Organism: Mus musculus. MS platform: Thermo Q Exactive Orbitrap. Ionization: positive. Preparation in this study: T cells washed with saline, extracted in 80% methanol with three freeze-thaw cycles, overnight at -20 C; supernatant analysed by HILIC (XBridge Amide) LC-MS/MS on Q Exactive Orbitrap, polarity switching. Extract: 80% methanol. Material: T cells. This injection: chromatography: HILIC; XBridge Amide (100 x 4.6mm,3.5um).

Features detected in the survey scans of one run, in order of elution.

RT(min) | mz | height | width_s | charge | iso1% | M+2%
3.22 | 536.285 | 5.0e4 | 7 | - | - | -
3.22 | 362.253 | 4.8e4 | 8 | - | - | -
3.22 | 88.112 | 4.7e4 | 27 | - | - | -
3.25 | 314.184 | 4.0e5 | 7 | - | - | -
3.25 | 228.196 | 3.5e5 | 8 | - | - | -
3.25 | 351.239 | 2.5e5 | 7 | - | - | -
3.25 | 364.232 | 8.7e4 | 7 | - | - | -
3.25 | 145.134 | 6.8e4 | 32 | - | - | -
3.25 | 810.560 | 6.4e4 | 10 | - | - | -
3.25 | 392.228 | 5.7e4 | 15 | - | - | -
3.25 | 216.159 | 5.5e4 | 14 | - | - | -
3.25 | 450.269 | 5.5e4 | 8 | - | - | -
3.25 | 276.134 | 5.2e4 | 29 | - | - | -
3.25 | 215.118 | 5.1e4 | 29 | - | - | -
3.27 | 412.199 | 5.5e5 | 7 | - | - | -
3.27 | 337.223 | 5.2e5 | 7 | - | - | -
3.27 | 418.185 | 4.9e5 | 10 | - | - | -
3.27 | 432.296 | 2.9e5 | 7 | - | - | -
3.27 | 320.206 | 2.1e5 | 8 | - | - | -
3.27 | 274.165 | 1.9e5 | 7 | - | - | -
3.27 | 218.154 | 1.9e5 | 5 | - | - | -
3.27 | 279.093 | 1.4e5 | 8 | - | - | -
3.27 | 309.206 | 1.3e5 | 7 | - | - | -
3.27 | 269.175 | 1.3e5 | 8 | - | - | -
3.27 | 378.249 | 1.2e5 | 12 | - | - | -
3.27 | 251.164 | 1.1e5 | 7 | - | - | -
3.27 | 262.165 | 9.8e4 | 8 | - | - | -
3.27 | 385.163 | 9.3e4 | 15 | - | - | -
3.27 | 346.222 | 7.8e4 | 15 | - | - | -
3.27 | 233.117 | 7.5e4 | 8 | - | - | -
3.27 | 385.259 | 6.9e4 | 12 | - | - | -
3.27 | 211.133 | 6.9e4 | 24 | - | - | -
3.27 | 536.249 | 6.8e4 | 17 | - | - | -
3.27 | 128.082 | 6.0e4 | 29 | - | - | -
3.27 | 272.149 | 5.4e4 | 7 | - | - | -
3.27 | 257.174 | 5.1e4 | 7 | - | - | -
3.27 | 153.102 | 4.9e4 | 29 | - | - | -
3.27 | 223.169 | 4.5e4 | 7 | - | - | -
3.27 | 195.113 | 4.4e4 | 27 | - | - | -
3.27 | 113.071 | 4.2e4 | 24 | - | - | -
